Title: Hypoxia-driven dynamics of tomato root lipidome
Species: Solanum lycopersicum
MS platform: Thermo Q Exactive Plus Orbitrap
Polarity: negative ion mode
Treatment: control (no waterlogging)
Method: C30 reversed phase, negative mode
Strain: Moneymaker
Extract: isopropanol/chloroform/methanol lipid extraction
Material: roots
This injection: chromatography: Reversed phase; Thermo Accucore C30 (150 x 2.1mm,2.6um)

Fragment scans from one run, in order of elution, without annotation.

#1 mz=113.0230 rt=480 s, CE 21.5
peaks <- data.frame(mz_array = c(68.994),
  intensity_array = c(999))

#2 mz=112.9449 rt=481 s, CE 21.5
peaks <- data.frame(mz_array = c(59.049, 68.994),
  intensity_array = c(10, 999))

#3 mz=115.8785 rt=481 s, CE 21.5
peaks <- data.frame(mz_array = c(99.924, 115.878),
  intensity_array = c(999, 63))

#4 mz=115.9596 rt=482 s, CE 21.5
peaks <- data.frame(mz_array = c(99.924, 115.957),
  intensity_array = c(999, 48))

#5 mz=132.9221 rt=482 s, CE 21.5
peaks <- data.frame(mz_array = c(100.932, 115.919, 116.920, 132.922),
  intensity_array = c(68, 999, 42, 216))

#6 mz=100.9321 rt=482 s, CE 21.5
peaks <- data.frame(mz_array = c(99.924, 100.898, 100.925, 100.932, 100.963),
  intensity_array = c(358, 5, 460, 999, 9))

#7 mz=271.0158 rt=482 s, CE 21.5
peaks <- data.frame(mz_array = c(71.044, 71.048, 74.957, 112.984),
  intensity_array = c(79, 319, 57, 999))

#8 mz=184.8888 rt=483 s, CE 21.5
peaks <- data.frame(mz_array = c(70.021, 140.899, 141.091, 156.894, 184.889),
  intensity_array = c(392, 592, 222, 999, 206))

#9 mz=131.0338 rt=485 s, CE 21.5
peaks <- data.frame(mz_array = c(85.064, 87.044, 98.938, 99.924, 113.925),
  intensity_array = c(84, 216, 65, 435, 999))

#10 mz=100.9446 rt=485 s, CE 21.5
peaks <- data.frame(mz_array = c(99.924, 100.898, 100.925, 100.932, 100.944),
  intensity_array = c(332, 6, 366, 999, 127))

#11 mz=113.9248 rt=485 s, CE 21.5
peaks <- data.frame(mz_array = c(68.994, 69.998, 97.930, 113.925),
  intensity_array = c(261, 230, 92, 999))

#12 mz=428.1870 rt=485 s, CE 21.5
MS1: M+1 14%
peaks <- data.frame(mz_array = c(68.911, 99.924, 100.932, 106.920, 115.919, 144.922, 292.297, 383.190),
  intensity_array = c(36, 611, 127, 39, 339, 411, 36, 999))

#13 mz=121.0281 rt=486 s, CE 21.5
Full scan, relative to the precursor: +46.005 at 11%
peaks <- data.frame(mz_array = c(57.295, 70.917, 71.694, 91.416, 121.028),
  intensity_array = c(41, 212, 35, 36, 999))

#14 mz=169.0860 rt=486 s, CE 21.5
peaks <- data.frame(mz_array = c(71.080, 71.084, 113.908, 125.096, 134.059, 169.086),
  intensity_array = c(566, 207, 103, 999, 91, 353))

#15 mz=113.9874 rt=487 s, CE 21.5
peaks <- data.frame(mz_array = c(68.994, 69.998, 97.930, 113.988),
  intensity_array = c(999, 824, 400, 218))

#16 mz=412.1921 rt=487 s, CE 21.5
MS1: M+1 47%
peaks <- data.frame(mz_array = c(115.919, 116.927, 121.111, 160.173, 178.163, 182.126, 297.955, 329.939, 351.133, 366.186, 368.201, 386.213, 412.192),
  intensity_array = c(197, 220, 28, 40, 31, 31, 36, 32, 34, 38, 69, 999, 243))

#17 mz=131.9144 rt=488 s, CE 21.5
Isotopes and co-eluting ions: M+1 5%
peaks <- data.frame(mz_array = c(70.104, 99.924, 100.932, 115.919),
  intensity_array = c(24, 112, 62, 999))

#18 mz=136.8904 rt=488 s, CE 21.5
peaks <- data.frame(mz_array = c(60.961, 93.033, 93.044, 136.890),
  intensity_array = c(17, 50, 46, 999))

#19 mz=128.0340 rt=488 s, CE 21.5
peaks <- data.frame(mz_array = c(71.052, 74.007, 85.028, 99.924, 128.034),
  intensity_array = c(65, 66, 64, 85, 999))

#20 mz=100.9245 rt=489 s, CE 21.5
peaks <- data.frame(mz_array = c(99.924, 100.899, 100.925, 100.932, 100.944, 100.968),
  intensity_array = c(350, 6, 335, 999, 126, 5))

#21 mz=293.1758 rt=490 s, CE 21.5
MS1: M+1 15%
peaks <- data.frame(mz_array = c(57.964, 62.979, 71.012, 85.989, 112.984, 221.155, 236.105, 260.876, 293.178),
  intensity_array = c(61, 56, 67, 66, 542, 601, 976, 62, 999))

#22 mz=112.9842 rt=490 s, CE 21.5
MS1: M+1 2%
peaks <- data.frame(mz_array = c(68.994, 70.465, 112.984),
  intensity_array = c(999, 20, 111))

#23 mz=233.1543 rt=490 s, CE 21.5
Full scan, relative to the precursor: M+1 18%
peaks <- data.frame(mz_array = c(83.049, 144.951, 209.951, 221.843, 233.154),
  intensity_array = c(21, 18, 27, 18, 999))

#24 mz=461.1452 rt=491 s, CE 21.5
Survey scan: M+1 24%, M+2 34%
peaks <- data.frame(mz_array = c(68.999, 156.957, 296.136, 429.155),
  intensity_array = c(999, 29, 31, 782))

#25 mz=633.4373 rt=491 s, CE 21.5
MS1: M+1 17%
peaks <- data.frame(mz_array = c(68.664, 69.111, 69.115, 77.441, 84.966, 97.267, 105.639, 119.198, 295.518, 360.395),
  intensity_array = c(40, 140, 999, 40, 40, 83, 47, 37, 43, 45))

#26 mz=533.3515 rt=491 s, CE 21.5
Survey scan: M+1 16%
peaks <- data.frame(mz_array = c(80.964, 86.960, 87.954, 98.079, 226.142, 533.351),
  intensity_array = c(219, 35, 32, 37, 36, 999))

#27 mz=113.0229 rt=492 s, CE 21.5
peaks <- data.frame(mz_array = c(68.994),
  intensity_array = c(999))

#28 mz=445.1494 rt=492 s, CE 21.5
peaks <- data.frame(mz_array = c(52.970, 162.892, 230.937, 291.919, 351.829, 445.150),
  intensity_array = c(69, 568, 83, 84, 88, 999))

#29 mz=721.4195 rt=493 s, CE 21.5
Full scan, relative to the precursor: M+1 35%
peaks <- data.frame(mz_array = c(507.225, 555.543, 721.420),
  intensity_array = c(26, 20, 999))

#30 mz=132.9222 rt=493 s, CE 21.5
peaks <- data.frame(mz_array = c(100.932, 115.919, 116.920, 132.922),
  intensity_array = c(88, 999, 50, 214))

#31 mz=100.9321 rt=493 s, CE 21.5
peaks <- data.frame(mz_array = c(83.929, 100.932),
  intensity_array = c(5, 999))

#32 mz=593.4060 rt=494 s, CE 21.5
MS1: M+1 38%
peaks <- data.frame(mz_array = c(70.903, 70.907, 335.119, 363.693, 372.665, 456.479),
  intensity_array = c(999, 782, 277, 292, 315, 304))

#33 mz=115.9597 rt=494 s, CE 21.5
peaks <- data.frame(mz_array = c(71.050, 99.924),
  intensity_array = c(113, 999))

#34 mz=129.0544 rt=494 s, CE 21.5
peaks <- data.frame(mz_array = c(61.987, 84.984, 85.028, 99.924, 129.054),
  intensity_array = c(580, 340, 645, 999, 372))

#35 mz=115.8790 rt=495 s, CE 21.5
peaks <- data.frame(mz_array = c(70.960, 99.924),
  intensity_array = c(117, 999))

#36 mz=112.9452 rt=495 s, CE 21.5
peaks <- data.frame(mz_array = c(68.994),
  intensity_array = c(999))

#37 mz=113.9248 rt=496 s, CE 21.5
peaks <- data.frame(mz_array = c(59.049, 63.047, 68.994, 69.998, 97.930, 113.925),
  intensity_array = c(8, 8, 294, 221, 92, 999))

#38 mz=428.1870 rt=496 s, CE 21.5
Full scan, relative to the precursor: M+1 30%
peaks <- data.frame(mz_array = c(99.924, 100.932, 115.919, 116.928, 144.922, 168.867, 196.894, 363.031, 383.138, 383.189),
  intensity_array = c(644, 160, 365, 24, 424, 19, 19, 19, 19, 999))

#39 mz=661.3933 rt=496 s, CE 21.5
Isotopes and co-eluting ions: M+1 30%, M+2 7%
peaks <- data.frame(mz_array = c(68.994, 94.110, 112.984, 135.070, 180.880, 292.723, 503.395, 556.437),
  intensity_array = c(138, 11, 999, 11, 13, 12, 12, 15))

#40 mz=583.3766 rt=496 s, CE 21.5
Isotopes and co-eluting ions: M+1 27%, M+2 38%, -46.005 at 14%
peaks <- data.frame(mz_array = c(65.297, 70.675, 92.565, 93.750, 104.254, 112.984, 139.667, 145.983, 146.893, 158.602, 218.527, 320.554),
  intensity_array = c(134, 999, 119, 151, 118, 191, 143, 127, 110, 137, 135, 158))

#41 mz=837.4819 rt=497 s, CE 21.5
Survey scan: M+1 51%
peaks <- data.frame(mz_array = c(93.057, 116.883, 130.019, 230.925, 489.786, 498.830, 780.321, 782.703, 837.482),
  intensity_array = c(53, 12, 11, 14, 12, 14, 13, 13, 999))

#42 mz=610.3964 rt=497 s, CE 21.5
peaks <- data.frame(mz_array = c(61.987, 178.004, 190.807, 248.848, 249.181, 272.821, 554.674),
  intensity_array = c(999, 43, 44, 54, 49, 58, 55))

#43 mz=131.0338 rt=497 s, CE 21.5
peaks <- data.frame(mz_array = c(70.924, 87.044, 99.924, 100.111, 100.123, 113.925, 131.034),
  intensity_array = c(128, 130, 358, 32, 32, 999, 62))

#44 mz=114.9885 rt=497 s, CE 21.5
peaks <- data.frame(mz_array = c(68.994, 97.930, 99.924),
  intensity_array = c(125, 98, 999))

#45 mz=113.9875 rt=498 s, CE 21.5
peaks <- data.frame(mz_array = c(57.033, 59.049, 68.994, 69.998, 97.930, 113.988),
  intensity_array = c(23, 27, 999, 906, 323, 170))

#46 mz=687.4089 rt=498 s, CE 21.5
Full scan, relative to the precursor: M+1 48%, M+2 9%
peaks <- data.frame(mz_array = c(68.994, 71.077, 71.081, 112.984, 639.345),
  intensity_array = c(113, 25, 17, 999, 10))

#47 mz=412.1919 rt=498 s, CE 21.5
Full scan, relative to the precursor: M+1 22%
peaks <- data.frame(mz_array = c(70.087, 112.984, 115.919, 116.927, 137.008, 211.219, 291.055, 333.675, 366.189, 368.204, 382.178, 386.213, 412.192),
  intensity_array = c(369, 52, 250, 215, 31, 35, 35, 32, 51, 117, 33, 999, 258))

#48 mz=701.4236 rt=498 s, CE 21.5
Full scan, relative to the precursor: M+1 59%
peaks <- data.frame(mz_array = c(68.994, 102.028, 105.138, 112.984, 223.258),
  intensity_array = c(114, 20, 16, 999, 19))

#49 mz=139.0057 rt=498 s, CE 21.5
peaks <- data.frame(mz_array = c(51.043, 96.958, 116.896, 139.006),
  intensity_array = c(106, 777, 105, 999))

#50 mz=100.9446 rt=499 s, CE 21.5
peaks <- data.frame(mz_array = c(99.924, 100.902, 100.925, 100.932, 100.966),
  intensity_array = c(284, 8, 248, 999, 7))

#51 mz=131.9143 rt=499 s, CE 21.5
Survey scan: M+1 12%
peaks <- data.frame(mz_array = c(99.924, 100.932, 115.919),
  intensity_array = c(82, 60, 999))

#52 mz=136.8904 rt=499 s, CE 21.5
peaks <- data.frame(mz_array = c(55.977, 80.080, 93.033, 124.007, 135.175, 136.890),
  intensity_array = c(13, 15, 37, 17, 16, 999))

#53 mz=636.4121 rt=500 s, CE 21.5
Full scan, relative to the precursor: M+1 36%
peaks <- data.frame(mz_array = c(60.446, 61.987, 70.814, 70.818, 72.249, 87.468),
  intensity_array = c(29, 999, 77, 73, 27, 28))

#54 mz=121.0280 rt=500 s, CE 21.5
peaks <- data.frame(mz_array = c(62.884, 64.002, 101.003, 121.028),
  intensity_array = c(37, 36, 46, 999))

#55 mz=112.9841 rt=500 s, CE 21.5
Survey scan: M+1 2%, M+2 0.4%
peaks <- data.frame(mz_array = c(68.994, 112.984),
  intensity_array = c(999, 108))

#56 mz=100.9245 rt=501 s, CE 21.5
peaks <- data.frame(mz_array = c(99.924, 100.898, 100.925, 100.932, 100.963),
  intensity_array = c(280, 6, 247, 999, 8))

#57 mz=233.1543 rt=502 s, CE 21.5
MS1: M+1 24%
peaks <- data.frame(mz_array = c(51.404, 68.233, 69.616, 83.049, 127.313, 142.630, 188.942, 233.154),
  intensity_array = c(14, 15, 263, 29, 15, 15, 43, 999))

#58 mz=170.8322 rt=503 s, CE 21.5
peaks <- data.frame(mz_array = c(115.919, 127.075, 170.832),
  intensity_array = c(78, 340, 999))

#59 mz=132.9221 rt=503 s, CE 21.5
peaks <- data.frame(mz_array = c(100.932, 115.919, 116.919, 132.922),
  intensity_array = c(89, 999, 46, 205))

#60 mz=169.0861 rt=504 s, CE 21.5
peaks <- data.frame(mz_array = c(70.961, 125.096, 145.068, 169.086),
  intensity_array = c(386, 999, 89, 388))

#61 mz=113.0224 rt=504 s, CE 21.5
peaks <- data.frame(mz_array = c(68.994, 70.860),
  intensity_array = c(999, 11))

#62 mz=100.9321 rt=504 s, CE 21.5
peaks <- data.frame(mz_array = c(99.924, 100.925, 100.932, 100.964),
  intensity_array = c(254, 224, 999, 6))

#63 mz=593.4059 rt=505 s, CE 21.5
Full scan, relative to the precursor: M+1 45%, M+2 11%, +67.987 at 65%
peaks <- data.frame(mz_array = c(70.343, 70.347, 83.153, 133.668, 211.508, 212.464),
  intensity_array = c(999, 862, 237, 205, 265, 303))

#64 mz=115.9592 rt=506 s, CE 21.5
peaks <- data.frame(mz_array = c(99.924, 115.962),
  intensity_array = c(999, 52))

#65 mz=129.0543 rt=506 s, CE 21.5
peaks <- data.frame(mz_array = c(51.933, 85.028, 99.924),
  intensity_array = c(360, 687, 999))

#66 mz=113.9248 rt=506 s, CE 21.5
peaks <- data.frame(mz_array = c(68.994, 69.998, 91.011, 93.936, 97.930, 113.925),
  intensity_array = c(292, 258, 12, 11, 105, 999))

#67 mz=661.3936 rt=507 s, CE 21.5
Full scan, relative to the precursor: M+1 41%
peaks <- data.frame(mz_array = c(54.951, 68.994, 69.004, 69.008, 99.896, 100.109, 112.984, 158.977, 168.002, 191.234, 454.545, 498.435, 630.821),
  intensity_array = c(16, 131, 209, 296, 16, 16, 999, 19, 21, 20, 19, 19, 20))

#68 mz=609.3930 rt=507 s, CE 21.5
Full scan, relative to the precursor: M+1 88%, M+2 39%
peaks <- data.frame(mz_array = c(55.955, 57.041, 75.876, 233.989, 240.742, 386.463, 451.783, 513.984),
  intensity_array = c(745, 742, 859, 940, 854, 991, 999, 991))

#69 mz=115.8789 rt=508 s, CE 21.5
peaks <- data.frame(mz_array = c(70.960, 70.964, 99.924, 115.879),
  intensity_array = c(144, 81, 999, 79))

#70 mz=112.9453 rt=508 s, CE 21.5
peaks <- data.frame(mz_array = c(59.049, 68.994),
  intensity_array = c(11, 999))

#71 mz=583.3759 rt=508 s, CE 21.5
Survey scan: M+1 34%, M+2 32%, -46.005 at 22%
peaks <- data.frame(mz_array = c(89.082, 112.984, 171.881, 205.227, 330.873),
  intensity_array = c(356, 999, 431, 337, 353))

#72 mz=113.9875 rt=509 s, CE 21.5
peaks <- data.frame(mz_array = c(68.994, 69.998, 71.079, 97.930, 113.987),
  intensity_array = c(999, 809, 220, 429, 146))

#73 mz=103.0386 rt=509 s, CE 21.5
peaks <- data.frame(mz_array = c(57.033, 59.048, 99.924, 100.925, 103.038),
  intensity_array = c(966, 214, 199, 999, 651))

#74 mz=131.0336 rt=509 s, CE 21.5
peaks <- data.frame(mz_array = c(50.073, 85.064, 87.044, 99.924, 113.925, 131.033),
  intensity_array = c(47, 57, 195, 403, 999, 95))
